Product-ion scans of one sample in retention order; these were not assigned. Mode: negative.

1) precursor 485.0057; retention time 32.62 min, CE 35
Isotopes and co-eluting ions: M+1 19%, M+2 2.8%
158.994 [0.031]
262.145 [0.024]
321.118 [0.082]
322.156 [0.078]
405.169 [1.000]

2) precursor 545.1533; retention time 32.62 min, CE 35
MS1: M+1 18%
323.056 [0.106]
365.117 [0.036]
383.211 [1.000]
399.232 [0.021]
423.299 [0.030]
501.240 [0.060]
526.855 [0.023]

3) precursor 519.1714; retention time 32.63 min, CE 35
146.958 [0.058]
161.199 [0.045]
177.046 [0.388]
179.040 [0.146]
190.999 [0.045]
192.938 [0.232]
195.160 [0.216]
219.047 [0.102]
221.025 [0.289]
244.830 [0.045]
263.059 [0.271]
337.056 [0.046]
339.042 [0.049]
342.921 [0.039]
357.221 [0.077]
369.118 [0.075]
381.173 [0.033]
399.128 [0.243]
433.132 [0.055]
447.082 [0.080]
447.707 [0.031]
453.010 [0.056]
471.303 [0.076]
475.344 [0.106]
477.474 [0.047]
483.379 [0.045]
489.263 [0.061]
501.256 [1.000]

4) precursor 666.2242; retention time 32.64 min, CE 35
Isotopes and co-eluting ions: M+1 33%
345.206 [0.264]
358.256 [0.142]
421.438 [0.261]
432.116 [0.251]
438.355 [0.104]
441.185 [0.173]
445.382 [0.129]
504.362 [0.075]
511.320 [0.116]
533.316 [0.579]
537.473 [0.482]
541.309 [0.169]
545.056 [0.114]
551.018 [0.177]
562.456 [0.080]
563.480 [0.144]
573.363 [0.239]
575.621 [0.197]
580.276 [0.435]
584.381 [0.551]
585.947 [0.130]
588.424 [0.143]
594.850 [0.405]
604.466 [0.456]
606.121 [0.099]
620.187 [1.000]
622.395 [0.194]
648.261 [0.733]

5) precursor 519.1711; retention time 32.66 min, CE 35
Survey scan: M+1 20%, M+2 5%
161.077 [0.090]
177.023 [0.337]
179.039 [0.292]
192.978 [0.229]
195.158 [0.097]
219.013 [0.054]
221.021 [0.165]
231.110 [0.046]
235.182 [0.107]
249.217 [0.091]
263.081 [0.550]
321.207 [0.053]
322.821 [0.048]
327.166 [0.044]
337.207 [0.251]
339.360 [0.054]
340.219 [0.040]
355.167 [0.234]
357.072 [0.132]
369.272 [0.053]
411.205 [0.061]
433.249 [0.114]
447.411 [0.209]
457.347 [0.139]
475.370 [0.232]
487.110 [0.038]
489.413 [0.174]
501.272 [1.000]

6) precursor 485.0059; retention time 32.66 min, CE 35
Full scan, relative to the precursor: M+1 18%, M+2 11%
159.002 [0.050]
160.038 [0.037]
262.064 [0.029]
321.089 [0.108]
322.102 [0.150]
405.181 [1.000]

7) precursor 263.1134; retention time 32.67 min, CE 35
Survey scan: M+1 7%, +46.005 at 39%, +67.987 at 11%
96.902 [0.170]
122.936 [0.167]
145.167 [0.249]
175.039 [0.050]
181.042 [0.036]
190.010 [0.058]
199.102 [0.121]
201.213 [0.126]
202.192 [0.239]
217.008 [0.835]
218.052 [0.227]
218.997 [0.769]
225.090 [0.186]
239.911 [0.092]
245.129 [1.000]

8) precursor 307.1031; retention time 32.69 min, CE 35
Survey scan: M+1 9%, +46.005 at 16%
109.052 [0.050]
113.124 [0.042]
127.128 [0.053]
128.019 [0.125]
136.983 [0.109]
142.956 [0.047]
145.027 [0.796]
163.099 [0.042]
176.847 [0.035]
189.156 [0.289]
191.060 [0.081]
203.119 [0.085]
216.941 [0.063]
219.039 [0.061]
219.748 [0.064]
234.056 [0.045]
241.164 [0.187]
242.266 [0.151]
243.180 [0.107]
246.982 [0.128]
254.945 [0.040]
261.111 [0.518]
263.144 [0.664]
271.147 [0.133]
273.113 [0.094]
277.025 [0.111]
289.203 [1.000]
290.747 [0.045]

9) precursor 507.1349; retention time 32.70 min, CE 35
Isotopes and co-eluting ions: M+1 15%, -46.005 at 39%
197.222 [0.055]
241.007 [0.068]
268.296 [0.034]
274.286 [0.035]
321.140 [0.021]
327.049 [0.057]
343.166 [0.055]
345.073 [0.084]
379.275 [0.027]
386.064 [0.028]
392.343 [0.021]
416.972 [0.039]
419.197 [0.091]
420.969 [0.054]
423.267 [1.000]
426.658 [0.028]
427.289 [0.162]
445.261 [0.082]
461.329 [0.659]
463.267 [0.133]
469.314 [0.052]
470.342 [0.040]
488.222 [0.089]
489.318 [0.114]

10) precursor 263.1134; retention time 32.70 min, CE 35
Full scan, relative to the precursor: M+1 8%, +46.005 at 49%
96.909 [0.361]
108.011 [0.034]
117.026 [0.060]
121.109 [0.131]
137.015 [0.158]
153.106 [0.129]
174.938 [0.235]
177.005 [0.096]
188.986 [0.067]
191.237 [0.120]
201.021 [0.096]
202.899 [0.082]
205.136 [0.190]
217.121 [0.250]
219.175 [0.821]
219.835 [0.281]
227.070 [0.152]
231.166 [0.165]
232.805 [0.243]
235.058 [0.109]
245.143 [1.000]
245.755 [0.132]

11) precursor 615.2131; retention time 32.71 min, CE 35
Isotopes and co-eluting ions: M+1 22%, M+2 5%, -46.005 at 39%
193.003 [0.090]
210.222 [0.105]
263.012 [0.358]
297.015 [0.151]
309.956 [0.183]
332.338 [0.156]
337.278 [0.085]
341.157 [0.136]
377.456 [0.100]
392.970 [0.138]
393.660 [0.149]
420.939 [0.124]
493.169 [0.375]
494.213 [0.369]
523.158 [0.167]
527.289 [0.171]
528.053 [0.100]
529.323 [0.268]
535.199 [0.104]
541.345 [0.136]
550.344 [0.100]
569.000 [0.298]
570.512 [0.147]
571.329 [1.000]
576.881 [0.146]
579.197 [0.183]
596.384 [0.731]
597.306 [0.555]

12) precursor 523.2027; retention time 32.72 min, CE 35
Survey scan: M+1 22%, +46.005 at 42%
161.173 [0.094]
174.154 [0.054]
174.946 [0.070]
179.012 [0.035]
185.189 [0.047]
201.096 [0.024]
240.840 [0.035]
251.244 [0.049]
257.147 [0.042]
295.162 [0.029]
341.136 [0.024]
343.110 [0.199]
347.351 [0.368]
355.068 [0.030]
359.014 [0.279]
361.255 [0.151]
405.379 [0.156]
437.392 [0.275]
443.169 [0.126]
461.516 [0.053]
463.329 [0.176]
469.233 [0.025]
477.223 [1.000]
479.225 [0.149]
487.178 [0.196]
488.302 [0.037]
493.214 [0.109]
505.290 [0.765]

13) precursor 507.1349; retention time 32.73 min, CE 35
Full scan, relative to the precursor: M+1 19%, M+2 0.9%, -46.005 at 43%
153.160 [0.026]
175.823 [0.036]
241.043 [0.046]
292.983 [0.056]
319.347 [0.057]
320.312 [0.043]
327.114 [0.084]
331.182 [0.081]
343.077 [0.102]
345.072 [0.047]
374.153 [0.036]
375.266 [0.030]
377.441 [0.049]
417.218 [0.023]
419.269 [0.027]
421.217 [0.073]
423.237 [1.000]
426.977 [0.059]
447.287 [0.062]
459.061 [0.043]
461.257 [0.445]
463.002 [0.245]
464.031 [0.076]
469.793 [0.054]
486.978 [0.050]
489.272 [0.199]
489.961 [0.029]
497.907 [0.134]

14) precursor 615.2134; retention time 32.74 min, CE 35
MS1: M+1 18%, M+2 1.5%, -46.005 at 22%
263.109 [0.271]
306.146 [0.903]
331.309 [0.194]
332.254 [1.000]
333.175 [0.275]
394.301 [0.225]
402.875 [0.322]
431.953 [0.215]
438.116 [0.294]
470.196 [0.181]
473.228 [0.305]
482.718 [0.318]
486.301 [0.266]
493.735 [0.348]
494.438 [0.171]
529.136 [0.347]
533.050 [0.344]
535.078 [0.429]
536.327 [0.747]
545.267 [0.169]
550.852 [0.169]
555.335 [0.159]
569.072 [0.833]
570.625 [0.402]
571.544 [0.723]
580.253 [0.174]
596.325 [0.564]
597.570 [0.220]

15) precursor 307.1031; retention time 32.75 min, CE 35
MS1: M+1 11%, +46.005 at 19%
90.979 [0.085]
127.042 [0.129]
142.916 [0.065]
145.019 [1.000]
158.910 [0.063]
168.984 [0.039]
189.048 [0.301]
203.135 [0.051]
207.767 [0.037]
210.009 [0.039]
211.117 [0.077]
219.069 [0.072]
225.069 [0.076]
226.838 [0.062]
235.114 [0.260]
243.230 [0.142]
245.149 [0.044]
246.113 [0.079]
247.124 [0.099]
253.180 [0.072]
261.071 [0.904]
263.075 [0.694]
264.211 [0.055]
271.199 [0.043]
273.129 [0.060]
277.284 [0.123]
287.113 [0.277]
289.166 [0.644]

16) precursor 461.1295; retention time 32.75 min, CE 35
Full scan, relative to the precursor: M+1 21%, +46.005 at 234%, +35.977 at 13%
148.841 [0.136]
167.096 [0.190]
191.129 [0.068]
209.082 [0.069]
221.039 [0.024]
233.050 [0.161]
239.100 [0.100]
274.965 [0.070]
293.104 [1.000]
299.249 [0.086]
341.177 [0.050]
371.130 [0.346]
401.191 [0.283]
415.161 [0.022]
417.145 [0.026]
443.283 [0.031]

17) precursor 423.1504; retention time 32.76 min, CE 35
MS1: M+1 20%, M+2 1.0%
131.062 [0.120]
156.902 [0.390]
157.953 [0.142]
161.031 [0.047]
173.073 [0.543]
175.059 [0.791]
176.037 [0.143]
191.088 [0.132]
214.957 [0.312]
236.114 [0.046]
295.203 [0.057]
305.102 [0.056]
306.143 [0.096]
317.390 [0.080]
335.840 [0.128]
337.282 [0.120]
338.184 [0.138]
352.257 [0.072]
361.309 [0.116]
363.163 [0.605]
364.149 [0.530]
378.161 [0.252]
379.119 [0.073]
380.197 [0.048]
382.214 [0.070]
388.256 [0.204]
405.295 [0.944]
406.331 [1.000]

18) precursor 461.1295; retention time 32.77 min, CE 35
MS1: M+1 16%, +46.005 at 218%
148.959 [0.113]
166.985 [0.199]
191.053 [0.056]
209.024 [0.086]
233.033 [0.142]
239.116 [0.105]
275.184 [0.031]
293.108 [1.000]
299.077 [0.100]
341.104 [0.053]
371.200 [0.352]
401.223 [0.381]

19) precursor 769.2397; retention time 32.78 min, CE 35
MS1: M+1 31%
262.790 [0.038]
293.108 [0.066]
371.186 [0.038]
461.197 [1.000]
640.456 [0.022]
671.240 [0.026]
673.336 [0.052]
683.115 [0.040]
694.245 [0.039]
707.167 [0.094]
709.231 [0.028]
717.485 [0.027]
724.715 [0.059]
725.539 [0.057]
735.288 [0.080]
738.065 [0.044]
751.182 [0.105]

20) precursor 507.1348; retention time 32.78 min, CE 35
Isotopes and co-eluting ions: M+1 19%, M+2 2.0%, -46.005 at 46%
179.230 [0.103]
183.072 [0.047]
197.020 [0.049]
251.027 [0.226]
325.904 [0.042]
327.656 [0.082]
338.291 [0.065]
341.403 [0.071]
373.358 [0.070]
375.343 [0.090]
379.441 [0.112]
384.236 [0.215]
401.070 [0.070]
403.391 [0.190]
419.425 [0.068]
421.175 [1.000]
422.228 [0.054]
424.166 [0.291]
447.424 [0.049]
448.240 [0.042]
452.203 [0.046]
455.945 [0.104]
462.424 [0.083]
463.498 [0.057]
464.872 [0.061]
467.806 [0.187]
489.214 [0.082]
490.154 [0.226]

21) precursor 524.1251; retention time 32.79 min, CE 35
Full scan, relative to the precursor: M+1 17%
156.993 [0.025]
161.116 [0.039]
174.904 [0.037]
184.929 [0.023]
209.030 [0.027]
251.089 [0.028]
328.135 [0.028]
329.113 [0.025]
337.376 [0.021]
347.431 [0.209]
373.065 [0.161]
398.118 [0.025]
430.807 [0.034]
438.223 [0.062]
446.306 [0.022]
461.260 [1.000]
463.248 [0.090]
464.301 [0.201]
478.191 [0.130]
480.123 [0.115]
484.036 [0.049]
487.289 [0.025]
493.470 [0.026]
505.395 [0.170]
506.348 [0.159]

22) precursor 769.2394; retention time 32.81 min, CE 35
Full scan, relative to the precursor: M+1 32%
232.863 [0.026]
292.881 [0.087]
299.195 [0.023]
401.240 [0.057]
461.278 [1.000]
469.494 [0.022]
531.099 [0.044]
598.406 [0.023]
622.900 [0.021]
639.475 [0.050]
645.000 [0.031]
648.230 [0.043]
651.013 [0.027]
679.537 [0.029]
703.195 [0.061]
707.430 [0.025]
709.364 [0.057]
717.253 [0.035]
725.225 [0.035]
733.720 [0.027]
735.336 [0.039]
746.945 [0.105]
747.575 [0.023]
751.168 [0.161]
754.412 [0.035]

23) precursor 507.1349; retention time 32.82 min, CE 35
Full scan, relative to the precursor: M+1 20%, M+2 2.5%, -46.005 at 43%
168.084 [0.024]
183.139 [0.041]
251.210 [0.025]
270.025 [0.082]
320.074 [0.077]
327.381 [0.058]
344.984 [0.045]
372.743 [0.028]
379.423 [0.044]
385.196 [0.025]
405.380 [0.047]
421.217 [1.000]
423.319 [0.029]
424.016 [0.027]
429.990 [0.069]
442.296 [0.118]
447.513 [0.026]
460.028 [0.059]
461.415 [0.129]
462.372 [0.248]
469.170 [0.032]
472.176 [0.248]
486.199 [0.070]
489.185 [0.046]
490.238 [0.281]
491.208 [0.107]
493.408 [0.025]
498.677 [0.044]

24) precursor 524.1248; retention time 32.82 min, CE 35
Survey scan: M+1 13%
156.853 [0.047]
161.000 [0.048]
174.998 [0.140]
271.128 [0.050]
293.173 [0.078]
333.105 [0.039]
344.055 [0.032]
347.170 [0.071]
347.979 [0.054]
359.043 [0.032]
362.238 [0.034]
373.188 [0.132]
405.336 [0.036]
410.005 [0.033]
423.231 [0.036]
438.251 [0.150]
461.159 [1.000]
462.402 [0.029]
463.295 [0.083]
464.439 [0.084]
478.408 [0.099]
480.344 [0.037]
487.305 [0.038]
493.211 [0.151]
494.363 [0.028]
505.336 [0.521]
506.166 [0.151]
509.272 [0.029]

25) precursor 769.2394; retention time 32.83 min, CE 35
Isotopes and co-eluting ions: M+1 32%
293.329 [0.175]
299.128 [0.113]
346.008 [0.036]
370.244 [0.029]
378.324 [0.054]
401.335 [0.119]
402.062 [0.034]
461.235 [1.000]
462.234 [0.804]
482.029 [0.042]
538.288 [0.034]
560.376 [0.135]
573.423 [0.048]
590.579 [0.052]
591.344 [0.203]
641.372 [0.036]
646.521 [0.106]
682.968 [0.055]
684.212 [0.102]
688.300 [0.069]
692.320 [0.028]
708.168 [0.287]
710.318 [0.039]
726.037 [0.102]
727.515 [0.033]
736.347 [0.229]
738.329 [0.186]
752.103 [0.106]

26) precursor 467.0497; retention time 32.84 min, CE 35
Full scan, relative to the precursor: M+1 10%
381.120 [0.492]
423.129 [1.000]
431.180 [0.035]
449.129 [0.041]

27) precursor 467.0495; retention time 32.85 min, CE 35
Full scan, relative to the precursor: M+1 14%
381.209 [0.510]
423.135 [1.000]
431.390 [0.045]
449.128 [0.037]

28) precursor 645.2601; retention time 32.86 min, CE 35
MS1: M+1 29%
307.218 [0.205]
451.174 [0.105]
469.388 [0.441]
483.209 [0.029]
516.165 [0.031]
583.397 [0.057]
585.578 [0.115]
591.252 [0.021]
599.131 [0.080]
601.380 [0.034]
609.397 [0.086]
626.108 [0.039]
627.368 [1.000]
628.248 [0.025]

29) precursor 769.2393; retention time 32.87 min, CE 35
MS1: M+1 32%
240.092 [0.084]
293.161 [0.233]
294.251 [0.096]
306.893 [0.081]
341.078 [0.035]
342.194 [0.098]
372.236 [0.135]
376.107 [0.052]
408.181 [0.037]
413.132 [0.039]
415.137 [0.056]
461.198 [0.351]
462.232 [1.000]
504.132 [0.037]
591.422 [0.044]
609.384 [0.067]
667.124 [0.048]
680.001 [0.060]
707.216 [0.050]
708.329 [0.183]
717.925 [0.037]
718.618 [0.035]
726.177 [0.175]
734.169 [0.036]
740.347 [0.150]
747.810 [0.109]
751.296 [0.037]
752.537 [0.190]

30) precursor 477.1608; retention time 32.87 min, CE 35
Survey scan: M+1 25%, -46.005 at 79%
136.935 [0.037]
157.166 [0.040]
179.062 [0.053]
226.857 [0.034]
242.225 [0.036]
273.121 [0.115]
293.094 [0.105]
313.301 [0.080]
314.112 [0.070]
315.247 [0.035]
331.055 [0.058]
335.378 [0.045]
345.000 [0.091]
357.269 [0.143]
371.442 [0.089]
390.966 [0.077]
399.335 [0.049]
415.889 [0.080]
417.507 [0.133]
429.091 [0.029]
431.296 [0.433]
433.211 [1.000]
434.415 [0.104]
441.364 [0.049]
444.417 [0.082]
447.514 [0.087]
458.241 [0.216]
459.162 [0.326]

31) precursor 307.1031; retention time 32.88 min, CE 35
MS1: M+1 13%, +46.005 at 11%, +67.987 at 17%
115.033 [0.029]
120.878 [0.033]
128.101 [0.040]
128.969 [0.047]
137.000 [0.022]
159.098 [0.054]
163.023 [0.028]
176.993 [0.054]
177.827 [0.050]
179.198 [0.049]
187.992 [0.021]
208.944 [0.022]
219.890 [0.041]
221.282 [0.026]
223.072 [0.040]
224.140 [0.020]
227.254 [0.026]
229.101 [0.058]
240.020 [0.061]
247.056 [0.043]
251.034 [0.470]
260.832 [0.025]
263.027 [0.318]
265.121 [1.000]
289.992 [0.029]
291.114 [0.385]
292.174 [0.039]

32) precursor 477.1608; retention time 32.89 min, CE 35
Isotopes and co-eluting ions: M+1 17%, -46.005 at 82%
183.186 [0.074]
191.993 [0.117]
194.938 [0.096]
207.246 [0.065]
240.818 [0.067]
243.252 [0.084]
273.016 [0.109]
315.331 [0.141]
333.275 [0.095]
345.281 [0.101]
347.090 [0.121]
358.135 [0.150]
359.095 [0.368]
396.340 [0.201]
401.159 [0.212]
409.341 [0.122]
413.327 [0.107]
415.323 [0.165]
417.271 [0.088]
431.168 [0.988]
433.268 [1.000]
434.482 [0.095]
441.146 [0.081]
441.775 [0.166]
445.403 [0.087]
456.478 [0.129]
459.120 [0.498]
460.185 [0.078]

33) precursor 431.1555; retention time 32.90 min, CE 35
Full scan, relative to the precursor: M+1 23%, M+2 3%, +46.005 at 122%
125.022 [0.038]
130.992 [0.363]
142.970 [0.106]
148.956 [0.921]
179.069 [0.129]
191.024 [0.287]
225.083 [0.034]
233.182 [0.054]
251.065 [0.074]
258.172 [0.038]
293.239 [0.089]
299.250 [1.000]
311.135 [0.049]
343.164 [0.021]
384.982 [0.060]
387.094 [0.081]
412.292 [0.059]
413.199 [0.131]

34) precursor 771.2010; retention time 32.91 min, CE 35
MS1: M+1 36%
271.097 [0.071]
433.258 [0.078]
591.226 [0.435]
595.253 [0.032]
609.225 [1.000]
651.216 [0.073]
681.306 [0.020]
753.336 [0.030]

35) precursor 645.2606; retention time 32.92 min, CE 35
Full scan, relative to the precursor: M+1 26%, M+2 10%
295.845 [0.023]
307.180 [0.157]
421.483 [0.027]
451.302 [0.056]
469.344 [0.680]
483.131 [0.021]
527.496 [0.024]
553.326 [0.035]
561.260 [0.038]
565.378 [0.057]
583.500 [0.022]
585.391 [0.129]
599.470 [0.040]
600.834 [0.037]
609.243 [0.057]
627.413 [1.000]
636.324 [0.026]

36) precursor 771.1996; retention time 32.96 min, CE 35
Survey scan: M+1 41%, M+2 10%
271.102 [0.090]
433.287 [0.080]
591.233 [0.435]
595.316 [0.020]
609.258 [1.000]
633.303 [0.024]
651.312 [0.058]
753.312 [0.039]

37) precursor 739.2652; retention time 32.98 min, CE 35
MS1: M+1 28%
262.979 [0.063]
431.275 [1.000]
680.559 [0.023]
693.335 [0.025]
695.240 [0.041]
721.284 [0.024]

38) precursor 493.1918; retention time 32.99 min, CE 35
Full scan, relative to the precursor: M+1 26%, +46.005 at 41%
148.947 [0.461]
152.060 [0.102]
160.989 [0.117]
163.179 [0.152]
166.873 [0.972]
181.005 [0.177]
186.979 [0.324]
191.072 [0.587]
195.020 [0.146]
205.163 [0.202]
209.120 [0.548]
221.061 [0.176]
253.059 [0.202]
255.167 [0.289]
269.236 [0.276]
310.995 [0.394]
325.184 [1.000]
329.330 [0.208]
331.119 [0.236]
361.178 [0.136]
369.364 [0.142]
373.374 [0.228]
413.218 [0.147]
427.321 [0.141]
447.132 [0.145]
449.241 [0.429]
474.385 [0.109]
475.255 [0.925]

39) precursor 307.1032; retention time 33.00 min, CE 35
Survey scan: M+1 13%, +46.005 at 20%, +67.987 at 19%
120.969 [0.023]
129.064 [0.045]
158.997 [0.025]
188.231 [0.021]
193.042 [0.107]
194.035 [0.021]
197.063 [0.206]
217.001 [0.088]
229.120 [0.084]
230.816 [0.022]
233.027 [0.037]
234.902 [0.173]
239.220 [0.064]
247.019 [0.190]
251.010 [0.389]
262.950 [0.583]
265.075 [1.000]
265.949 [0.036]
267.247 [0.102]
268.818 [0.048]
279.029 [0.189]
289.034 [0.158]
290.925 [0.641]
294.166 [0.063]

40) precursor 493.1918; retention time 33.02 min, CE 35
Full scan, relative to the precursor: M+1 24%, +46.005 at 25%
149.034 [0.813]
156.973 [0.247]
163.083 [0.173]
166.937 [0.912]
186.913 [0.274]
191.044 [0.458]
195.154 [0.206]
204.802 [0.094]
209.056 [0.295]
221.020 [0.316]
229.100 [0.109]
251.143 [0.123]
254.285 [0.089]
255.153 [0.321]
269.051 [0.877]
283.100 [0.109]
319.066 [0.104]
325.226 [1.000]
341.053 [0.115]
377.332 [0.133]
401.669 [0.105]
409.218 [0.089]
427.255 [0.350]
431.502 [0.141]
447.131 [0.456]
449.055 [0.462]
474.355 [0.169]
475.340 [0.354]

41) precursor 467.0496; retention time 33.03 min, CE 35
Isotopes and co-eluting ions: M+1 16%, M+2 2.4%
381.176 [0.451]
382.150 [0.076]
423.117 [1.000]
424.121 [0.181]
431.235 [0.030]
449.079 [0.038]

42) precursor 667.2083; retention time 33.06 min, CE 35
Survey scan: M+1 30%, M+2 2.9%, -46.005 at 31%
345.198 [0.112]
359.157 [0.210]
376.010 [0.126]
385.252 [0.062]
407.177 [0.214]
425.190 [0.153]
449.363 [0.060]
450.405 [0.036]
461.129 [0.052]
463.293 [0.089]
487.276 [0.439]
505.446 [0.196]
506.686 [0.066]
516.923 [0.061]
523.568 [0.064]
529.415 [0.481]
549.436 [0.059]
563.516 [0.095]
571.134 [0.049]
581.322 [0.413]
587.175 [0.066]
591.365 [0.146]
621.134 [0.114]
623.160 [1.000]
631.472 [0.319]
635.195 [0.037]
637.143 [0.173]
649.258 [0.520]

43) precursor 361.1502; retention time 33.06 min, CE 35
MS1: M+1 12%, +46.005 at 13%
112.956 [0.237]
115.038 [0.132]
118.993 [0.144]
124.997 [0.041]
130.834 [0.055]
137.114 [0.285]
139.047 [0.078]
143.045 [0.121]
145.174 [0.038]
150.870 [0.035]
155.026 [0.038]
157.181 [0.042]
161.002 [0.104]
163.004 [1.000]
165.151 [0.049]
179.050 [0.295]
181.018 [0.117]
183.165 [0.213]
199.085 [0.131]
223.113 [0.037]
241.274 [0.046]
249.098 [0.068]
269.220 [0.031]
273.226 [0.060]
281.195 [0.071]
301.009 [0.050]
313.346 [0.033]
343.176 [0.412]

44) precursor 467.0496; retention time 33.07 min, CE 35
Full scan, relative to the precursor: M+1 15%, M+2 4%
381.204 [0.449]
382.154 [0.084]
423.135 [1.000]
424.124 [0.217]
431.214 [0.027]
449.119 [0.040]

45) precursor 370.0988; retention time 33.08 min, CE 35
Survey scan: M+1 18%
119.015 [0.073]
127.934 [0.228]
167.091 [0.049]
198.119 [0.100]
205.014 [0.051]
206.237 [0.027]
230.236 [0.033]
236.131 [0.062]
237.025 [0.042]
249.171 [0.321]
255.230 [0.090]
262.993 [1.000]
265.990 [0.098]
273.120 [0.040]
282.012 [0.166]
294.237 [0.058]
299.218 [0.085]
304.085 [0.076]
306.021 [0.326]
306.918 [0.505]
310.314 [0.062]
323.293 [0.388]
324.189 [0.296]
326.273 [0.088]
327.805 [0.047]
347.383 [0.127]
352.108 [0.225]
353.097 [0.084]

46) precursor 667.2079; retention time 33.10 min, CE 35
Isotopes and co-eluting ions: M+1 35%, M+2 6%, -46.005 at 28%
193.006 [0.077]
265.086 [0.124]
305.941 [0.235]
320.345 [0.079]
323.158 [0.255]
400.443 [0.106]
403.123 [0.161]
407.224 [0.184]
440.403 [0.108]
443.297 [0.078]
485.158 [0.103]
486.368 [0.294]
499.498 [0.253]
507.977 [0.170]
515.012 [0.072]
529.225 [0.092]
546.185 [0.324]
553.070 [0.113]
569.131 [0.306]
570.948 [0.082]
578.931 [0.132]
581.196 [0.195]
605.604 [0.107]
607.490 [0.325]
623.386 [1.000]
645.408 [0.214]
647.200 [0.306]
649.251 [0.699]

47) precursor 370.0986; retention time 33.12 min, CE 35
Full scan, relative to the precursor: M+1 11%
119.947 [0.107]
167.986 [0.085]
170.097 [0.048]
172.084 [0.065]
182.185 [0.054]
205.054 [0.046]
249.128 [0.103]
250.133 [0.457]
262.933 [1.000]
267.160 [0.051]
268.017 [0.054]
269.107 [0.096]
272.226 [0.059]
275.173 [0.089]
282.199 [0.192]
284.348 [0.049]
290.323 [0.187]
292.291 [0.125]
304.048 [0.045]
306.758 [0.542]
323.245 [0.194]
324.137 [0.416]
326.185 [0.386]
327.054 [0.088]
338.318 [0.060]
342.168 [0.041]
352.363 [0.278]
353.346 [0.041]

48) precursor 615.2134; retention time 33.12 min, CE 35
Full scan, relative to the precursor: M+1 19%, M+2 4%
262.971 [0.184]
274.157 [0.095]
306.004 [0.156]
312.226 [0.076]
355.156 [0.166]
359.889 [0.099]
381.116 [0.175]
382.226 [0.153]
391.016 [0.074]
415.291 [0.082]
426.395 [0.217]
433.162 [0.150]
467.294 [0.114]
479.882 [0.109]
484.107 [0.408]
485.386 [0.095]
487.297 [0.360]
499.447 [0.092]
530.177 [0.377]
532.153 [0.252]
542.192 [0.276]
556.401 [0.201]
557.673 [0.163]
570.124 [0.872]
572.377 [1.000]
593.698 [0.428]
597.565 [0.197]
598.268 [0.735]

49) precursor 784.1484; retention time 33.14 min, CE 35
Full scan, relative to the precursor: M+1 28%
346.196 [0.398]
437.251 [1.000]
517.218 [0.059]
542.267 [0.020]
766.698 [0.031]

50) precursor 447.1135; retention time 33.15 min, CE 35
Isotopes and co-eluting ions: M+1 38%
135.005 [0.050]
153.018 [1.000]
176.993 [0.020]
233.053 [0.039]
267.092 [0.192]
285.068 [0.031]
293.078 [0.094]
359.148 [0.023]
361.205 [0.068]
401.086 [0.055]
402.270 [0.024]
403.140 [0.148]
411.212 [0.021]
429.418 [0.036]

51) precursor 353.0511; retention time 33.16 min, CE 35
141.005 [0.233]
152.057 [0.039]
167.032 [0.367]
185.055 [0.426]
203.033 [1.000]
221.111 [0.034]
307.126 [0.070]
308.005 [0.036]
310.199 [0.022]
335.134 [0.027]

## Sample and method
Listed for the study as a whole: Petroselinum crispum, blank sample
Acquired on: LTQ-FT (Thermo Fisher Scientific)
Run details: organism: Petroselinum crispum; treatment: cultivation shelf grown; tissue: root
Data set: LC-MS analysis of parsley
